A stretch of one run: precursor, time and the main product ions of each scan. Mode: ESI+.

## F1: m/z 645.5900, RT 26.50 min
343.1531 = 57 | 478.2006 = 25 | 585.2666 = 29 | 586.3712 = 31 | 599.3254 = 27 | 601.0247 = 28 | 602.2027 = 47 | 617.5018 = 24 | 627.2239 = 100 | 628.1699 = 52

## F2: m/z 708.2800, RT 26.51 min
350.0951 = 34 | 456.3523 = 34 | 580.5230 = 50 | 619.3918 = 30 | 656.5641 = 28 | 661.4915 = 31 | 672.9132 = 27 | 680.0465 = 41 | 689.9828 = 100 | 690.7009 = 30

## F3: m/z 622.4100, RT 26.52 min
470.4013 = 18 | 477.1859 = 19 | 523.3072 = 12 | 537.3583 = 12 | 563.3199 = 14 | 578.2922 = 12 | 579.3625 = 35 | 586.1537 = 12 | 604.3289 = 100 | 605.5493 = 15

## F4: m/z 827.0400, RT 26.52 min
327.0010 = 57 | 371.0640 = 64 | 449.1145 = 57 | 472.8554 = 56 | 491.1762 = 63 | 540.4512 = 54 | 766.5942 = 71 | 808.3133 = 69 | 809.3596 = 100 | 811.5426 = 60

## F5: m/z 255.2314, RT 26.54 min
157.0397 = 6 | 185.0183 = 7 | 199.0879 = 8 | 209.1938 = 7 | 212.1519 = 7 | 214.0856 = 7 | 219.1174 = 24 | 237.1207 = 100 | 237.9731 = 12 | 240.0956 = 7

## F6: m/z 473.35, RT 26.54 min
413.2975 = 89 | 415.1055 = 10 | 426.8813 = 10 | 429.0464 = 10 | 430.1485 = 9 | 431.1577 = 100 | 431.6837 = 7 | 441.2171 = 9 | 455.2615 = 48 | 456.2128 = 18

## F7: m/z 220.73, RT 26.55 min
174.1085 = 16 | 176.1092 = 28 | 177.1172 = 27 | 178.0889 = 52 | 179.0858 = 29 | 192.0679 = 26 | 193.0921 = 14 | 202.0729 = 96 | 202.9701 = 100 | 204.0738 = 60

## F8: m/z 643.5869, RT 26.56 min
493.2245 = 24 | 498.3640 = 28 | 561.0143 = 22 | 575.1976 = 24 | 584.2308 = 32 | 606.0917 = 20 | 607.0270 = 52 | 616.4131 = 22 | 625.1508 = 100 | 626.2817 = 49

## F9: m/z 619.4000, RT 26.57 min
419.3718 = 15 | 521.4108 = 13 | 537.4281 = 22 | 557.2850 = 22 | 562.2650 = 18 | 573.1342 = 27 | 575.2667 = 37 | 576.1622 = 31 | 601.2095 = 100 | 602.2958 = 32

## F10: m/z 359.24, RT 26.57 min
299.1443 = 14 | 300.0568 = 10 | 313.1461 = 17 | 314.2730 = 15 | 315.2886 = 24 | 322.9061 = 11 | 331.1496 = 12 | 340.2939 = 12 | 341.0963 = 100 | 342.0755 = 43

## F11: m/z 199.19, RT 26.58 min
97.9050 = 10 | 122.1212 = 13 | 128.9630 = 13 | 138.9655 = 12 | 153.1205 = 27 | 157.1071 = 14 | 163.0805 = 9 | 169.1055 = 9 | 170.2104 = 10 | 181.0243 = 100

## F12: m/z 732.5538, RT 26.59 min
357.2245 = 29 | 476.2984 = 100 | 478.3534 = 38 | 496.3268 = 72 | 517.3391 = 31 | 567.8561 = 35 | 633.2328 = 31 | 688.1760 = 41 | 696.9354 = 53 | 714.3371 = 47

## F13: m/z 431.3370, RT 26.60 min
371.1782 = 4 | 373.1247 = 8 | 385.1972 = 7 | 386.2626 = 5 | 387.1419 = 7 | 388.0314 = 5 | 394.9904 = 4 | 413.2190 = 100 | 414.0906 = 25 | 415.2425 = 4

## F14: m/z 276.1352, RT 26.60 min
202.1993 = 12 | 216.0168 = 22 | 217.1733 = 12 | 230.1095 = 14 | 232.0256 = 20 | 233.0824 = 13 | 234.1079 = 12 | 248.1945 = 22 | 258.1049 = 100 | 259.2266 = 19

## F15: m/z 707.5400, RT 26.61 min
621.1806 = 18 | 623.3248 = 29 | 627.4276 = 24 | 649.2294 = 22 | 664.1248 = 29 | 671.0671 = 30 | 671.6599 = 19 | 679.2537 = 17 | 689.2909 = 100 | 689.9440 = 22

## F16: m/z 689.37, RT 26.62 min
607.3853 = 41 | 609.5348 = 34 | 621.5252 = 23 | 644.4721 = 23 | 645.3633 = 69 | 661.4966 = 22 | 670.3900 = 47 | 671.1122 = 100 | 671.8171 = 47 | 672.3980 = 25

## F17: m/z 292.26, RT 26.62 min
219.1746 = 100 | 232.0395 = 4 | 246.1721 = 7 | 247.1055 = 8 | 247.9852 = 5 | 249.1216 = 5 | 264.0878 = 8 | 274.0374 = 42 | 275.0777 = 24 | 278.1659 = 5

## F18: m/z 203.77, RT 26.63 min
125.9440 = 75 | 138.0427 = 14 | 161.0376 = 20 | 161.9781 = 16 | 163.0869 = 12 | 167.9891 = 35 | 175.0281 = 22 | 176.0173 = 19 | 186.0276 = 100 | 189.0594 = 13

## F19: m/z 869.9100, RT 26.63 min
357.3863 = 31 | 447.3443 = 25 | 476.3863 = 25 | 503.4030 = 35 | 516.5757 = 29 | 581.1466 = 40 | 706.4415 = 37 | 774.7286 = 28 | 809.5878 = 24 | 851.2076 = 100

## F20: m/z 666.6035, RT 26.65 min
509.2211 = 46 | 577.1755 = 62 | 602.3429 = 100 | 605.4495 = 53 | 623.2247 = 53 | 625.4197 = 56 | 631.4712 = 50 | 641.8134 = 53 | 648.3801 = 100 | 649.2988 = 99

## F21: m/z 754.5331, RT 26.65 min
413.2772 = 4 | 571.3746 = 20 | 695.3280 = 100 | 736.0239 = 4 | 736.5699 = 4

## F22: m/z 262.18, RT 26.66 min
189.1461 = 8 | 203.1640 = 19 | 216.0439 = 15 | 217.0661 = 9 | 218.1404 = 11 | 219.1060 = 10 | 220.1115 = 16 | 233.9928 = 25 | 244.0989 = 100 | 245.1811 = 17

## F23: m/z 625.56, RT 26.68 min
369.2946 = 19 | 371.3163 = 14 | 373.1775 = 100 | 391.1450 = 53 | 479.1426 = 16 | 551.6364 = 64 | 580.8746 = 22 | 589.5425 = 15 | 607.1280 = 81 | 608.1329 = 52

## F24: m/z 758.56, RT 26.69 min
327.1058 = 31 | 422.1649 = 52 | 434.9655 = 32 | 467.0524 = 34 | 490.2836 = 55 | 639.3137 = 27 | 713.0692 = 47 | 722.1478 = 34 | 740.0266 = 74 | 741.1620 = 100

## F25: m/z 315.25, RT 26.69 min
185.0972 = 12 | 241.0451 = 100 | 255.2064 = 4 | 256.0621 = 4 | 259.0915 = 15 | 269.0919 = 5 | 271.1302 = 7 | 287.1147 = 6 | 297.0567 = 30 | 298.1120 = 6

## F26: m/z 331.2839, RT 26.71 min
313.1899 = 100 | 314.0817 = 5

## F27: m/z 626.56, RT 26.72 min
369.3045 = 42 | 373.1920 = 93 | 374.1763 = 85 | 551.5470 = 65 | 552.5502 = 53 | 569.4060 = 66 | 590.3925 = 41 | 599.1769 = 26 | 608.1656 = 100 | 609.2332 = 83

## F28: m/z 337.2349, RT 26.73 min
277.2227 = 9 | 278.0677 = 9 | 281.1084 = 13 | 291.1771 = 12 | 292.0042 = 10 | 293.1344 = 12 | 301.2639 = 9 | 309.0916 = 12 | 319.1015 = 100 | 320.1073 = 22

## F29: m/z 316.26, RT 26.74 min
185.0467 = 9 | 186.0071 = 13 | 241.0999 = 30 | 242.0330 = 100 | 258.9019 = 4 | 260.0328 = 15 | 288.1514 = 5 | 298.1259 = 11 | 299.1537 = 3

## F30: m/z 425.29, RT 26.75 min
355.1406 = 9 | 363.0343 = 10 | 379.2439 = 8 | 381.0768 = 36 | 382.2267 = 12 | 383.1696 = 9 | 389.0843 = 16 | 397.2198 = 14 | 407.1193 = 100 | 408.2249 = 26

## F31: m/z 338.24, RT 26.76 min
278.0683 = 17 | 292.1511 = 9 | 294.3053 = 19 | 295.1182 = 9 | 296.2076 = 12 | 302.2542 = 9 | 310.1611 = 15 | 320.1224 = 100 | 321.0747 = 22 | 324.2712 = 12

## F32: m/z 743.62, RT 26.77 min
429.0308 = 23 | 623.1240 = 35 | 680.3405 = 45 | 685.2088 = 23 | 699.1957 = 55 | 707.4617 = 49 | 715.7119 = 28 | 725.1198 = 100 | 725.7992 = 45 | 726.3205 = 30

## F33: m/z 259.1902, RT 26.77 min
200.0820 = 3 | 214.1785 = 3 | 217.0391 = 3 | 218.0665 = 4 | 232.1083 = 6 | 241.0582 = 6 | 242.0618 = 100 | 243.2142 = 9

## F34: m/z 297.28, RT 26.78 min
238.0181 = 6 | 247.1159 = 39 | 251.1158 = 7 | 253.0284 = 7 | 255.0669 = 7 | 265.1762 = 100 | 269.1069 = 7 | 270.0975 = 8 | 279.1127 = 40 | 280.1161 = 19

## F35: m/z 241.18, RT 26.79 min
149.0166 = 3 | 184.9824 = 100 | 199.1737 = 4 | 203.0712 = 4 | 213.1286 = 6 | 223.0061 = 16 | 224.1223 = 3

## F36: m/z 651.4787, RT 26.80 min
337.1193 = 100 | 506.0906 = 7 | 562.4886 = 8 | 592.1282 = 10 | 607.3547 = 11 | 610.2718 = 15 | 614.7831 = 9 | 616.0742 = 10 | 633.2159 = 28 | 633.7698 = 9

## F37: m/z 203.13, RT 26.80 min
158.0789 = 3 | 160.0211 = 13 | 161.0038 = 7 | 161.9596 = 10 | 175.0326 = 18 | 182.1364 = 4 | 185.0036 = 100 | 186.0664 = 12 | 188.1893 = 8

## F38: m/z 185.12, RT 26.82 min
80.9443 = 4 | 96.9702 = 3 | 120.9681 = 42 | 130.9337 = 5 | 139.0622 = 100 | 148.9977 = 25 | 157.0587 = 9 | 167.0144 = 31

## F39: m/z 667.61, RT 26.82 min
520.9973 = 33 | 535.1139 = 33 | 539.1407 = 45 | 606.5623 = 35 | 622.2562 = 43 | 623.1572 = 39 | 624.4924 = 41 | 631.3018 = 66 | 649.3841 = 100 | 650.0061 = 36

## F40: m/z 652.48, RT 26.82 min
337.2811 = 84 | 338.3805 = 100 | 485.1765 = 35 | 572.4657 = 53 | 594.8463 = 47 | 608.3108 = 69 | 616.1728 = 39 | 634.3251 = 92 | 634.9963 = 48 | 635.6016 = 51

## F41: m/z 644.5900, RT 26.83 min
330.2653 = 34 | 355.1170 = 46 | 517.3727 = 65 | 564.3445 = 38 | 584.4884 = 40 | 586.2795 = 37 | 597.9447 = 34 | 600.0975 = 35 | 626.4563 = 100 | 627.1906 = 64

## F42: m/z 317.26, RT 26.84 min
185.9921 = 9 | 187.0313 = 11 | 241.0413 = 15 | 242.0219 = 37 | 243.0607 = 100 | 261.0367 = 12 | 271.0919 = 8 | 289.0988 = 9 | 299.1582 = 33 | 300.0605 = 9

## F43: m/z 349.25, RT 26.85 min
289.2271 = 8 | 290.1046 = 11 | 295.0589 = 18 | 303.1977 = 13 | 305.2017 = 11 | 313.1368 = 15 | 321.1828 = 12 | 330.3478 = 9 | 331.1469 = 100 | 332.1396 = 33

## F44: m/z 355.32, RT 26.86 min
142.9113 = 21 | 311.1031 = 10 | 312.1488 = 10 | 313.2176 = 57 | 314.1485 = 100 | 327.1028 = 14 | 331.0112 = 10 | 331.9730 = 20 | 337.1020 = 60 | 338.0959 = 30

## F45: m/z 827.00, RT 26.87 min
310.9117 = 29 | 446.1927 = 30 | 548.7515 = 32 | 627.3516 = 32 | 689.5558 = 35 | 695.2905 = 47 | 747.1904 = 73 | 808.2000 = 60 | 808.7787 = 29 | 809.5289 = 100

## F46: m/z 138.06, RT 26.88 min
68.9999 = 11 | 81.9477 = 11 | 95.0517 = 6 | 109.8525 = 100 | 117.0348 = 5 | 119.9541 = 6 | 120.8882 = 57 | 122.8714 = 5

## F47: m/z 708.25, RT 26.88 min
507.5767 = 63 | 531.1207 = 47 | 532.4726 = 32 | 534.2736 = 31 | 635.0318 = 29 | 647.8641 = 39 | 663.3232 = 44 | 664.2205 = 64 | 689.9653 = 100 | 690.7781 = 46

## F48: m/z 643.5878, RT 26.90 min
564.0278 = 11 | 571.1913 = 13 | 575.0526 = 11 | 584.3865 = 11 | 585.3563 = 13 | 593.2662 = 11 | 599.1553 = 25 | 600.2460 = 11 | 611.2273 = 12 | 625.3729 = 100

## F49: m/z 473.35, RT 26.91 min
355.0789 = 4 | 413.2658 = 92 | 415.1191 = 6 | 428.2356 = 6 | 429.1660 = 10 | 430.3947 = 8 | 431.1532 = 100 | 454.2189 = 5 | 455.2497 = 33 | 456.1254 = 13

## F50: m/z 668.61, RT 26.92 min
325.1393 = 25 | 549.7130 = 20 | 566.1254 = 20 | 567.2874 = 26 | 582.0344 = 36 | 622.3354 = 25 | 625.3891 = 33 | 641.0769 = 27 | 650.2095 = 79 | 651.2680 = 100

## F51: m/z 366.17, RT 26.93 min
204.1594 = 15 | 306.9618 = 12 | 320.1664 = 22 | 322.1545 = 15 | 323.2628 = 13 | 338.1458 = 20 | 339.2057 = 13 | 347.2704 = 23 | 348.1411 = 100 | 349.0560 = 22

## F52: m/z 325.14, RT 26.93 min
142.8652 = 100 | 268.1399 = 76 | 269.1717 = 32 | 279.2358 = 9 | 281.1611 = 10 | 289.1747 = 8 | 297.2029 = 8 | 306.2346 = 11 | 307.1216 = 61 | 308.0636 = 13

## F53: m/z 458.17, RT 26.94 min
376.1680 = 15 | 397.2173 = 25 | 399.1941 = 24 | 413.2139 = 25 | 414.1863 = 23 | 422.3222 = 19 | 430.2105 = 14 | 439.1570 = 60 | 440.1320 = 100 | 441.1251 = 37

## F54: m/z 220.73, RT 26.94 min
176.0673 = 15 | 177.0697 = 16 | 178.0756 = 25 | 179.0556 = 21 | 191.0449 = 15 | 192.0676 = 18 | 193.1213 = 13 | 202.0193 = 64 | 203.0327 = 100 | 204.0585 = 38

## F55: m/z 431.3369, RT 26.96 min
372.2467 = 5 | 385.1419 = 6 | 386.2041 = 4 | 386.9712 = 7 | 388.2616 = 7 | 395.4329 = 7 | 403.3186 = 5 | 404.1593 = 3 | 413.2500 = 100 | 414.1811 = 11

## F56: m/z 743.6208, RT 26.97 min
447.8717 = 40 | 464.2567 = 38 | 603.4819 = 46 | 617.4139 = 49 | 627.2773 = 51 | 699.2731 = 32 | 708.2930 = 33 | 725.0344 = 31 | 726.3995 = 100 | 727.3733 = 60

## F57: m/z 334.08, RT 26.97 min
272.1123 = 12 | 275.0851 = 10 | 288.1658 = 21 | 289.1979 = 13 | 290.3240 = 11 | 292.3439 = 14 | 305.1748 = 13 | 306.2590 = 19 | 315.1339 = 35 | 316.1925 = 100

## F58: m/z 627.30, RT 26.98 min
325.1192 = 100 | 374.3099 = 8 | 445.1192 = 16 | 470.9475 = 6 | 569.3231 = 10 | 583.2210 = 11 | 591.1943 = 6 | 599.1185 = 6 | 600.2347 = 6 | 609.2581 = 38

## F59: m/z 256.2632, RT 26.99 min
87.9621 = 28 | 101.9818 = 20 | 115.9499 = 16 | 210.0780 = 26 | 214.0907 = 27 | 215.2149 = 13 | 228.0301 = 38 | 229.2038 = 26 | 238.1488 = 100 | 239.0991 = 37

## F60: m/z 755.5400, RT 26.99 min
437.3535 = 14 | 565.5734 = 14 | 571.5243 = 15 | 572.4519 = 12 | 626.9964 = 20 | 695.2234 = 42 | 696.1207 = 100 | 697.0920 = 23 | 710.9766 = 23 | 737.0451 = 28

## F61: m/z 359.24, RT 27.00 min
300.1923 = 20 | 313.1480 = 28 | 315.0298 = 29 | 316.2334 = 19 | 326.9542 = 12 | 330.2410 = 13 | 331.0761 = 21 | 340.0752 = 18 | 341.0165 = 100 | 342.2214 = 41

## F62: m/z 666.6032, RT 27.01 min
364.0802 = 21 | 446.1266 = 26 | 587.1262 = 34 | 609.4824 = 21 | 620.3935 = 31 | 622.2127 = 39 | 631.0941 = 24 | 637.8563 = 29 | 639.2758 = 23 | 648.2312 = 100

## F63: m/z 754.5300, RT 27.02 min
385.2946 = 3 | 396.1442 = 4 | 564.2011 = 5 | 571.2877 = 14 | 695.3664 = 100 | 710.4262 = 3 | 726.1518 = 3 | 736.1965 = 10 | 754.5323 = 4

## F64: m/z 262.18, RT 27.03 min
202.1451 = 16 | 203.0470 = 14 | 204.1757 = 10 | 216.0883 = 18 | 217.1514 = 9 | 219.0902 = 11 | 220.0203 = 19 | 234.1129 = 19 | 244.0688 = 100 | 245.1393 = 31

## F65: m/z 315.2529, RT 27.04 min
185.0529 = 17 | 241.0043 = 100 | 259.0025 = 11 | 297.0759 = 4

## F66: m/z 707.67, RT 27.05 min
373.2465 = 15 | 423.4043 = 13 | 533.5904 = 12 | 570.0895 = 14 | 647.2480 = 14 | 660.9742 = 14 | 663.1649 = 13 | 670.6863 = 18 | 671.3347 = 19 | 689.3620 = 100

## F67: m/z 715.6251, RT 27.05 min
292.2001 = 30 | 353.1553 = 17 | 380.8214 = 19 | 457.1255 = 22 | 494.1958 = 18 | 586.1473 = 23 | 587.6777 = 18 | 671.3625 = 21 | 679.2917 = 61 | 697.1304 = 100

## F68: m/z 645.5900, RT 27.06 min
345.3019 = 20 | 355.3096 = 18 | 400.0506 = 16 | 442.3066 = 16 | 465.4000 = 24 | 517.4781 = 18 | 600.2173 = 19 | 609.6403 = 26 | 617.1042 = 16 | 627.1313 = 100

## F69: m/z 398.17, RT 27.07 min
297.2795 = 9 | 324.0873 = 11 | 338.0313 = 19 | 352.1213 = 19 | 354.0992 = 33 | 362.1585 = 23 | 370.0885 = 18 | 380.1233 = 100 | 380.6947 = 13 | 381.2446 = 12

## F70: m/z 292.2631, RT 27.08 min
219.1620 = 100 | 232.0670 = 6 | 233.1061 = 5 | 246.2046 = 7 | 247.1226 = 5 | 248.1965 = 8 | 251.1141 = 5 | 264.1255 = 8 | 274.0641 = 47 | 275.0140 = 15

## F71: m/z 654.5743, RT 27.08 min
320.0445 = 38 | 401.2214 = 33 | 472.7517 = 41 | 527.2830 = 43 | 610.2692 = 86 | 611.1744 = 44 | 617.9786 = 48 | 636.0298 = 56 | 636.5506 = 83 | 637.1227 = 100

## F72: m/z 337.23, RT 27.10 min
278.2087 = 10 | 292.1364 = 10 | 293.1265 = 18 | 295.1105 = 9 | 301.2622 = 12 | 305.2296 = 12 | 309.0624 = 15 | 319.1712 = 100 | 320.1164 = 35 | 322.1227 = 10

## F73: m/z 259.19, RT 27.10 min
200.0500 = 9 | 214.1288 = 8 | 215.0836 = 8 | 216.0098 = 6 | 217.0472 = 7 | 218.0483 = 6 | 231.2010 = 10 | 240.2007 = 5 | 241.0126 = 100 | 242.1438 = 15

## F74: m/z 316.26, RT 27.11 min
185.0616 = 12 | 186.1466 = 10 | 240.9888 = 38 | 242.0641 = 100 | 256.2684 = 7 | 259.9726 = 12 | 272.1845 = 12 | 288.1750 = 12 | 298.1547 = 37 | 299.1154 = 12

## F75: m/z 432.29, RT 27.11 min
371.1432 = 13 | 372.1237 = 10 | 386.2202 = 8 | 387.2361 = 9 | 389.2465 = 24 | 391.1759 = 58 | 404.1837 = 8 | 408.9265 = 25 | 414.1692 = 100 | 415.2687 = 40

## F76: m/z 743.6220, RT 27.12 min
441.2975 = 19 | 561.0209 = 14 | 616.0325 = 18 | 662.9965 = 16 | 685.3383 = 21 | 699.2292 = 17 | 716.0446 = 20 | 724.9958 = 72 | 725.5525 = 100 | 726.1226 = 19

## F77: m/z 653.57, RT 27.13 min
288.9565 = 31 | 359.3746 = 41 | 383.3070 = 67 | 493.2900 = 32 | 525.2481 = 49 | 593.3398 = 54 | 607.0627 = 50 | 610.2431 = 54 | 635.0827 = 100 | 636.3745 = 82

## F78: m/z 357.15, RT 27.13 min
311.1365 = 19 | 313.0587 = 18 | 314.1694 = 28 | 315.1492 = 100 | 328.2198 = 20 | 329.2050 = 20 | 333.1126 = 21 | 338.2168 = 40 | 339.0738 = 70 | 340.1385 = 25

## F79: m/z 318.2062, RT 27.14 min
246.2908 = 9 | 258.1383 = 11 | 259.1459 = 15 | 272.1721 = 19 | 273.1979 = 11 | 274.1911 = 20 | 276.2295 = 15 | 290.1632 = 26 | 300.1476 = 100 | 301.1654 = 25

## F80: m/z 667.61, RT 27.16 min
352.9459 = 21 | 607.2241 = 24 | 609.1738 = 30 | 623.3879 = 35 | 624.1826 = 36 | 626.4735 = 54 | 639.2141 = 21 | 640.1219 = 23 | 649.0261 = 100 | 650.3743 = 63

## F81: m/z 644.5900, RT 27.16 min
344.0415 = 20 | 357.2401 = 31 | 400.2138 = 22 | 557.2568 = 31 | 597.9553 = 26 | 599.5608 = 23 | 600.0765 = 24 | 601.1409 = 20 | 626.1827 = 100 | 627.1730 = 58

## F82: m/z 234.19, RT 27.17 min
162.1407 = 10 | 175.9969 = 12 | 188.0651 = 12 | 190.1013 = 22 | 191.0812 = 17 | 192.1122 = 37 | 204.2236 = 11 | 206.0688 = 21 | 216.0460 = 100 | 217.0206 = 23

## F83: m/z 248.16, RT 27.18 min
188.9683 = 3 | 189.9937 = 2 | 202.0300 = 4 | 204.1154 = 4 | 205.0826 = 2 | 206.1310 = 5 | 220.1674 = 5 | 230.1191 = 26 | 231.0420 = 7 | 248.1597 = 100

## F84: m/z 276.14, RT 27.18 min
216.1588 = 18 | 217.1767 = 11 | 230.1638 = 24 | 231.1815 = 10 | 232.1036 = 21 | 233.1819 = 11 | 248.0747 = 19 | 257.0789 = 10 | 258.0830 = 100 | 259.1035 = 24

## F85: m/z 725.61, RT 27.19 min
319.1198 = 21 | 349.0063 = 20 | 357.2704 = 29 | 411.1673 = 19 | 417.2714 = 24 | 422.0011 = 16 | 430.9217 = 100 | 681.3970 = 21 | 693.0760 = 15 | 707.2648 = 63

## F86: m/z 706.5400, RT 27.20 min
333.2117 = 33 | 462.3307 = 29 | 503.4802 = 33 | 507.2238 = 34 | 578.4553 = 50 | 619.4862 = 32 | 687.9266 = 37 | 688.5240 = 48 | 689.3073 = 100 | 690.2891 = 28

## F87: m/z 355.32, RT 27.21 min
295.2077 = 9 | 296.2194 = 8 | 311.1839 = 5 | 312.1496 = 3 | 313.1983 = 100 | 314.1765 = 84 | 331.0832 = 30 | 332.0165 = 26 | 337.1252 = 17 | 338.1329 = 9

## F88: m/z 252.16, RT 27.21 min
164.1330 = 7 | 178.1254 = 17 | 192.0607 = 16 | 193.0845 = 7 | 205.9985 = 17 | 210.1149 = 12 | 224.1628 = 12 | 233.2609 = 7 | 234.0564 = 100 | 235.0457 = 19

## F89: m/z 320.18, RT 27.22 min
260.0990 = 13 | 261.1430 = 8 | 264.0473 = 9 | 274.1721 = 21 | 275.1810 = 11 | 276.1358 = 24 | 284.2200 = 11 | 292.0227 = 23 | 302.0677 = 100 | 303.0851 = 25

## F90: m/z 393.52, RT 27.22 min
309.1650 = 16 | 347.0922 = 15 | 348.1533 = 15 | 349.1669 = 23 | 350.1272 = 21 | 351.1624 = 16 | 364.1046 = 16 | 365.1913 = 25 | 375.1835 = 100 | 376.1485 = 71

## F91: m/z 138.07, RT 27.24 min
55.9842 = 13 | 69.0264 = 12 | 81.9689 = 9 | 84.0085 = 9 | 95.9643 = 100 | 96.8598 = 96 | 110.0529 = 91 | 111.0058 = 29 | 119.9689 = 45 | 121.1156 = 49

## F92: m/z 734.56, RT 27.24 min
335.2593 = 24 | 389.1942 = 27 | 413.0450 = 23 | 430.0063 = 41 | 606.3267 = 36 | 688.3823 = 28 | 690.3760 = 32 | 697.9579 = 46 | 716.3043 = 100 | 717.1699 = 27

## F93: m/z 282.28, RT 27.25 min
149.0705 = 10 | 163.0864 = 10 | 223.0839 = 8 | 236.1369 = 20 | 237.2059 = 8 | 240.2686 = 8 | 247.2100 = 85 | 254.2232 = 9 | 264.1406 = 51 | 265.1729 = 100

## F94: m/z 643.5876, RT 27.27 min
374.3387 = 11 | 501.4321 = 11 | 515.3922 = 23 | 575.4219 = 12 | 597.3671 = 14 | 599.0807 = 15 | 607.2037 = 20 | 615.5404 = 24 | 625.1871 = 100 | 626.2071 = 30

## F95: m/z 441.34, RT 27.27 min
381.2572 = 19 | 383.3001 = 14 | 395.1488 = 27 | 396.0928 = 20 | 397.1532 = 30 | 398.3241 = 30 | 405.1112 = 15 | 413.3277 = 27 | 423.1661 = 100 | 424.1681 = 86

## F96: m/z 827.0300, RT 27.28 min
611.2578 = 61 | 616.2672 = 46 | 713.5366 = 80 | 767.0033 = 49 | 768.6472 = 42 | 780.6554 = 60 | 782.2085 = 50 | 807.8999 = 100 | 808.6733 = 53 | 809.3041 = 58

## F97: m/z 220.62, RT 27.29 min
161.9319 = 17 | 176.0211 = 15 | 177.0690 = 16 | 178.0209 = 30 | 179.0543 = 20 | 192.0698 = 19 | 193.0742 = 14 | 202.0232 = 72 | 203.0999 = 100 | 204.0482 = 44

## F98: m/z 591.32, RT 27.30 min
519.4232 = 19 | 531.2613 = 18 | 545.1899 = 19 | 546.1254 = 17 | 547.3262 = 28 | 548.3246 = 23 | 563.1962 = 20 | 572.4852 = 16 | 573.3165 = 100 | 574.1103 = 17

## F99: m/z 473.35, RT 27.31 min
357.1034 = 11 | 413.2323 = 100 | 415.0566 = 10 | 427.2677 = 7 | 429.2030 = 17 | 430.0933 = 8 | 431.2895 = 97 | 437.1257 = 8 | 455.1765 = 33 | 456.2028 = 19

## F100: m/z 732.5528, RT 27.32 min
457.8726 = 24 | 476.4255 = 42 | 478.2153 = 20 | 573.2875 = 18 | 599.3871 = 28 | 604.4365 = 24 | 674.2577 = 25 | 677.1217 = 21 | 687.9877 = 19 | 714.1771 = 100

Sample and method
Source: Ircinia campana
Instrument: 7T LTQ FT Ultra, Thermo Fisher Scientific
Treatment: exhalent seawater
Setting: near-shore hard bottom reef
Material: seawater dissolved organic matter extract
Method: reverse phase LC, positive ESI, FT-ICR
Project: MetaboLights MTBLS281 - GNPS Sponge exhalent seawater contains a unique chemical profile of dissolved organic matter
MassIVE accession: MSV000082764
